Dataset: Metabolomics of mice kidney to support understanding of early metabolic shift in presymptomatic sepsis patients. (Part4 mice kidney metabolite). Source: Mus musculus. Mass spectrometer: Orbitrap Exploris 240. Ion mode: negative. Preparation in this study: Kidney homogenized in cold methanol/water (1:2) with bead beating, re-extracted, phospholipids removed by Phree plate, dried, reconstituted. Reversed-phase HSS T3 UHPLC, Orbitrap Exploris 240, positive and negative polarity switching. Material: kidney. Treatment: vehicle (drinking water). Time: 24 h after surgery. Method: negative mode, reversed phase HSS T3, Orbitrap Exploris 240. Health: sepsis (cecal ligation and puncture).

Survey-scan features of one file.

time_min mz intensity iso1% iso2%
4.70 345.091 6.6e4 - -
4.70 330.016 5.9e4 - -
4.71 237.934 1.0e5 - -
4.71 227.905 9.8e4 - -
4.71 247.962 8.3e4 - -
4.71 195.811 8.1e4 - -
4.71 229.902 6.8e4 - -
4.72 137.899 3.7e5 - -
4.72 207.837 3.7e5 - -
4.72 205.840 3.7e5 - -
4.72 197.902 2.8e5 - -
4.72 229.874 2.1e5 - -
4.72 219.845 2.0e5 - -
4.72 793.433 1.5e5 81 -
4.72 161.850 1.4e5 - -
4.72 163.847 1.3e5 - -
4.72 219.863 1.2e5 - -
4.72 209.834 1.1e5 - -
4.72 187.874 1.0e5 - -
4.72 238.875 1.0e5 - -
4.72 129.867 1.0e5 - -
4.72 223.902 9.4e4 - -
4.72 170.833 9.1e4 - -
4.72 134.988 8.3e4 - -
4.72 153.913 8.2e4 - -
4.72 231.871 8.0e4 - -
4.72 148.879 7.4e4 - -
4.72 123.878 6.8e4 - -
4.72 213.873 6.1e4 - -
4.72 189.870 6.0e4 - -
4.72 91.912 5.9e4 - -
4.72 119.908 5.9e4 - -
4.73 239.903 1.7e5 - -
4.73 136.910 1.6e5 - -
4.73 213.124 6.6e4 - -
4.74 201.088 2.0e5 - -
4.74 126.881 1.7e5 - -
4.74 204.981 1.5e5 - -
4.74 382.173 1.0e5 - -
4.74 161.045 9.4e4 - -
4.74 414.247 6.1e4 - -
4.75 249.091 2.7e5 - -
4.75 331.060 2.2e5 - -
4.75 321.031 1.6e5 - -
4.75 330.052 1.6e5 - -
4.75 333.060 1.5e5 - -
4.75 320.023 1.3e5 - -
4.75 359.993 1.2e5 - -
4.75 379.006 1.1e5 - -
4.75 347.104 8.4e4 - -
4.75 314.058 8.2e4 - -
4.75 354.004 7.5e4 - -
4.75 434.016 7.5e4 - -
4.77 316.151 1.9e5 12 -
4.78 265.119 6.9e4 - -
4.80 301.131 4.1e5 31 -
4.80 337.044 4.1e5 14 -
4.80 320.065 2.7e5 - -
4.80 231.099 1.6e5 - -
4.80 157.872 1.1e5 - -
4.80 338.859 6.3e4 - -
4.80 248.887 6.1e4 - -
4.81 274.141 1.7e5 15 -
4.81 338.184 1.6e5 - -
4.81 396.189 1.1e5 - -
4.81 346.162 1.1e5 - -
4.81 317.099 8.1e4 - -
4.81 318.167 6.2e4 - -
4.83 286.188 2.1e5 14 -
4.85 205.840 2.5e5 - -
4.85 207.837 2.5e5 - -
4.85 197.808 1.2e5 - -
4.85 161.850 1.1e5 - -
4.85 195.811 9.6e4 - -
4.85 209.834 8.9e4 - -
4.85 257.819 8.6e4 - -
4.85 129.867 7.6e4 - -
4.85 382.174 6.5e4 - -
4.85 244.130 6.5e4 - -
4.86 100.934 3.9e5 - -
4.86 309.109 2.4e5 - -
4.86 101.941 1.4e5 - -
4.86 211.918 1.4e5 - -
4.86 221.842 1.3e5 - -
4.86 123.902 1.2e5 - -
4.86 173.926 1.1e5 - -
4.86 163.847 1.0e5 - -
4.86 199.899 1.0e5 - -
4.86 144.923 9.8e4 15 -
4.86 255.822 8.9e4 - -
4.86 85.947 8.8e4 - -
4.86 511.792 8.5e4 26 -
4.86 167.928 8.1e4 - -
4.86 238.875 7.9e4 - -
4.86 414.247 7.8e4 - -
4.86 133.907 7.6e4 - -
4.86 248.904 7.4e4 - -
4.86 465.787 7.3e4 - -
4.86 187.873 7.1e4 - -
4.86 407.230 6.8e4 - -
4.86 386.205 6.6e4 - -
4.86 119.908 6.3e4 - -
4.86 148.879 6.2e4 - -
4.86 293.885 6.1e4 - -
4.86 199.805 6.0e4 - -
4.86 275.918 5.8e4 - -
4.86 252.916 5.7e4 - -
4.87 461.227 2.2e5 - -
4.87 357.251 1.6e5 - -
4.87 277.086 1.3e5 13 -
4.88 132.868 2.7e5 - -
4.88 170.871 1.6e5 - -
4.88 304.151 1.5e5 - -
4.88 258.146 1.4e5 - -
4.88 343.198 1.3e5 - -
4.88 307.856 1.1e5 - -
4.88 187.861 9.7e4 - -
4.88 257.914 7.8e4 - -
4.88 240.855 6.0e4 - -
4.89 134.865 2.1e5 - -
4.89 128.878 1.1e5 - -
4.89 136.863 8.0e4 - -
4.89 279.944 6.8e4 - -
4.89 332.146 6.7e4 - -
4.89 168.836 6.5e4 - -
4.90 315.167 1.9e5 - -
4.90 180.900 1.6e5 - -
4.90 302.172 1.6e5 - -
4.90 172.868 1.0e5 - -
4.90 237.934 5.9e4 - -
4.92 357.225 1.4e5 - -
4.92 288.157 8.3e4 - -
4.92 162.042 8.0e4 - -
4.92 374.157 7.8e4 - -
4.93 273.073 4.2e5 - -
4.93 265.041 2.1e5 - -
4.93 358.046 1.5e5 - -
4.93 348.018 1.3e5 - -
4.93 387.909 1.2e5 - -
4.93 290.063 1.2e5 - -
4.93 389.906 1.2e5 21 -
4.93 119.036 1.1e5 - -
4.93 343.036 1.0e5 - -
4.93 538.274 7.7e4 - -
4.93 391.057 7.7e4 - -
4.93 359.054 7.5e4 - -
4.93 374.938 6.9e4 - -
4.93 355.926 6.4e4 - -
4.93 384.967 5.8e4 - -
4.95 251.104 3.1e5 14 -
4.95 396.189 1.5e5 - -
4.95 357.250 1.3e5 - -
4.95 375.968 9.1e4 - -
4.95 302.136 9.0e4 - -
4.95 396.026 8.2e4 - -
4.95 416.251 6.5e4 - -
4.95 377.965 5.8e4 - -
4.96 219.077 8.8e4 - -
4.96 373.209 7.9e4 - -
4.96 379.199 7.4e4 - -
4.96 326.830 6.6e4 - -
4.96 363.999 6.1e4 - -
4.96 387.188 5.8e4 - -
4.98 766.385 1.2e5 - -
4.98 372.225 6.3e4 - -
5.00 382.010 1.8e5 - -
5.00 383.114 1.1e5 - -
5.01 300.041 2.7e5 - -
5.01 290.013 1.8e5 - -
5.01 301.050 1.5e5 - -
5.01 291.021 1.5e5 - -
5.01 414.034 1.3e5 - -
5.01 317.093 1.0e5 - -
5.01 344.051 1.0e5 - -
5.01 348.996 9.2e4 - -
5.01 329.983 8.6e4 - -
5.01 404.005 8.5e4 - -
5.01 359.024 7.9e4 - -
5.01 334.023 7.0e4 - -
5.01 323.994 6.2e4 - -
5.01 269.112 5.8e4 - -
5.02 496.242 9.8e4 - -
5.02 400.231 6.8e4 - -
5.03 318.167 1.4e5 - -
5.03 245.097 1.4e5 - -
5.03 338.184 8.8e4 - -
5.03 324.168 7.3e4 - -
5.03 331.163 6.1e4 - -
5.03 439.195 6.0e4 - -
5.04 348.018 2.3e5 - -
5.04 385.257 2.1e5 - -
5.04 358.047 1.8e5 - -
5.04 359.055 1.4e5 - -
5.04 357.225 1.3e5 - -
5.04 383.995 1.1e5 - -
5.04 351.144 9.9e4 - -
5.04 349.026 8.3e4 - -
5.04 357.250 7.9e4 - -
5.04 429.160 7.4e4 - -
5.05 411.996 3.4e5 - -
5.05 391.938 3.0e5 16 60
5.05 413.004 2.7e5 - -
5.05 431.063 1.5e5 - -
5.05 205.035 1.5e5 - -
5.05 335.061 1.4e5 - -
5.05 557.136 1.1e5 - -
5.05 457.278 1.1e5 - -
5.05 302.136 9.2e4 - -
5.05 326.057 7.7e4 - -
5.05 366.998 6.1e4 - -
5.05 415.004 5.8e4 - -
5.06 202.079 4.0e5 - -
5.06 237.091 1.9e5 - -
5.06 386.241 8.3e4 - -
5.06 339.838 6.6e4 - -
5.07 459.997 2.3e5 18 -
5.07 401.967 1.7e5 26 27
5.07 484.937 1.6e5 - -
5.07 332.147 1.5e5 - -
5.07 289.973 1.1e5 - -
5.07 486.933 9.8e4 - -
5.07 485.944 8.6e4 - -
5.07 315.167 7.7e4 - -
5.07 449.967 7.5e4 - -
5.07 428.059 7.4e4 - -
5.07 345.178 7.4e4 - -
5.07 279.944 7.2e4 - -
5.07 504.994 6.7e4 - -
5.07 559.922 6.1e4 - -
5.07 494.965 6.0e4 - -
5.08 272.162 4.1e5 - -
5.08 386.154 1.3e5 - -
5.08 343.210 8.2e4 - -
5.10 346.162 5.7e4 - -
5.11 267.099 3.3e5 - -
5.11 415.231 1.8e5 15 -
5.11 372.225 1.1e5 - -
5.11 357.251 1.1e5 - -
5.11 301.152 6.6e4 - -
5.12 282.084 3.0e5 - -
5.12 311.974 3.0e5 - -
5.12 322.003 2.8e5 - -
5.12 313.971 2.0e5 - -
5.12 426.272 1.7e5 24 -
5.12 372.189 7.4e4 - -
5.12 119.908 6.0e4 - -
5.13 330.167 3.3e5 - -
5.13 354.107 3.1e5 - -
5.13 332.031 2.9e5 - -
5.13 318.131 2.0e5 - -
5.13 288.157 1.6e5 - -
5.13 329.183 1.5e5 13 -
5.13 381.126 1.4e5 17 -
5.13 303.050 1.1e5 - -
5.13 329.983 9.6e4 - -
5.13 356.104 9.0e4 - -
5.13 286.026 7.2e4 - -
5.14 502.173 4.0e5 - -
5.14 102.949 2.8e5 - -
5.14 300.042 2.7e5 - -
5.14 301.050 2.0e5 - -
5.14 291.021 1.8e5 - -
5.14 290.013 1.7e5 - -
5.14 326.997 1.6e5 - -
5.14 344.051 1.2e5 - -
5.14 414.034 1.1e5 - -
5.14 428.215 1.0e5 - -
5.14 348.996 1.0e5 - -
5.14 317.094 9.3e4 - -
5.14 404.005 8.9e4 - -
5.14 334.023 8.7e4 - -
5.14 359.024 8.3e4 - -
5.14 446.979 7.5e4 - -
5.14 342.052 6.0e4 - -
5.14 269.112 6.0e4 - -
5.15 237.088 2.1e5 - -
5.15 336.859 1.6e5 - -
5.15 393.178 8.0e4 - -
5.15 332.146 6.2e4 - -
5.16 294.110 2.1e5 - -
5.16 316.151 9.4e4 - -
5.16 473.273 9.3e4 - -
5.16 359.193 8.9e4 - -
5.16 366.215 5.8e4 - -
5.18 531.279 1.1e5 - -
5.19 385.972 1.8e5 - -
5.19 396.001 1.7e5 - -
5.19 375.943 1.5e5 - -
5.19 471.294 1.4e5 - -
5.19 272.125 1.2e5 - -
5.19 274.141 9.0e4 - -
5.19 365.071 7.0e4 - -
5.19 386.118 6.2e4 - -
5.19 182.046 6.0e4 - -
5.20 485.285 1.9e5 23 -
5.20 458.262 1.8e5 23 -
5.20 343.198 1.3e5 - -
5.20 288.156 1.1e5 - -
5.20 396.026 7.2e4 - -
5.20 383.071 7.2e4 - -
5.20 375.968 5.6e4 - -
5.21 217.866 3.7e5 - -
5.21 127.870 3.2e5 - -
5.21 207.837 1.9e5 - -
5.21 373.173 1.7e5 - -
5.21 385.257 1.1e5 - -
5.21 197.808 1.0e5 - -
5.21 571.321 1.0e5 28 -
5.21 257.819 8.9e4 - -
5.21 195.811 8.3e4 - -
5.21 255.822 8.1e4 - -
5.21 161.850 7.8e4 - -
5.21 163.847 7.3e4 - -
5.21 357.225 7.0e4 - -
5.21 209.834 6.1e4 - -
5.21 248.904 5.7e4 - -
5.22 227.894 2.8e5 - -
5.22 205.840 1.7e5 - -
5.22 197.902 1.5e5 - -
5.22 553.238 1.0e5 - -
5.22 511.793 6.8e4 - -
5.22 238.875 6.0e4 - -
5.22 223.902 5.9e4 - -
5.23 308.125 2.7e5 - -
5.23 402.113 2.7e5 - -
5.23 484.289 1.6e5 - -
5.23 324.097 1.5e5 - -
5.23 288.120 7.3e4 - -
5.23 351.116 6.7e4 - -
5.24 102.949 2.7e5 - -
5.24 286.026 2.0e5 - -
5.24 239.903 1.5e5 - -
5.24 287.034 1.5e5 - -
5.24 275.997 1.5e5 - -
5.24 277.005 1.0e5 - -
5.24 389.990 8.5e4 - -
5.24 289.034 8.4e4 - -
5.24 400.019 7.8e4 - -
5.24 143.119 7.5e4 - -
5.24 334.980 7.0e4 - -
5.24 320.007 6.6e4 - -
5.24 373.209 6.5e4 - -
5.24 486.268 5.8e4 - -
5.24 489.145 5.6e4 - -
5.25 371.071 1.9e5 - -
5.25 266.090 1.2e5 - -
5.25 374.157 8.0e4 - -
5.25 821.907 7.5e4 63 -
5.27 281.114 3.2e5 14 -
5.27 725.846 1.1e5 70 -
5.27 355.199 8.7e4 - -
5.27 667.281 7.2e4 - -
5.28 157.872 1.0e5 - -
5.28 257.914 8.9e4 - -
5.28 238.858 8.8e4 - -
5.28 329.183 6.2e4 - -
5.29 126.881 1.7e5 - -
5.29 211.918 1.7e5 - -
5.29 177.957 1.4e5 - -
5.29 283.141 1.1e5 - -
5.29 185.845 1.0e5 - -
5.29 529.274 7.3e4 - -
5.29 138.907 6.5e4 - -
5.29 199.899 5.9e4 - -
5.30 429.210 2.5e5 18 -
5.30 331.178 1.7e5 - -
5.30 375.968 1.5e5 - -
5.30 385.997 1.2e5 - -
5.30 377.965 1.1e5 - -
5.30 396.026 1.1e5 - -
5.30 361.955 5.9e4 - -
5.31 321.985 2.9e5 14 38
5.31 332.013 2.0e5 - -
5.31 385.257 1.2e5 - -
5.31 343.198 8.0e4 - -
5.31 367.990 6.8e4 - -
5.31 155.119 6.5e4 - -
5.32 342.002 3.8e5 - -
5.32 520.176 3.4e5 - -
5.32 530.205 2.8e5 - -
5.32 341.013 1.9e5 - -
5.32 315.065 1.9e5 - -
5.32 431.288 1.5e5 - -
5.32 305.036 1.4e5 - -
5.32 359.230 1.2e5 - -
5.32 343.010 1.2e5 - -
5.32 487.279 1.2e5 - -
5.32 314.057 1.1e5 - -
5.32 304.028 9.8e4 - -
5.32 522.172 9.5e4 - -
5.32 400.231 9.5e4 - -
5.32 331.109 8.3e4 - -
5.32 363.011 7.3e4 - -
5.32 315.168 6.7e4 - -
5.32 317.065 6.5e4 - -
5.32 358.067 6.3e4 - -
5.33 346.162 2.0e5 - -
5.33 478.267 1.1e5 24 -
5.34 295.094 2.1e5 - -
5.34 357.214 1.9e5 - -
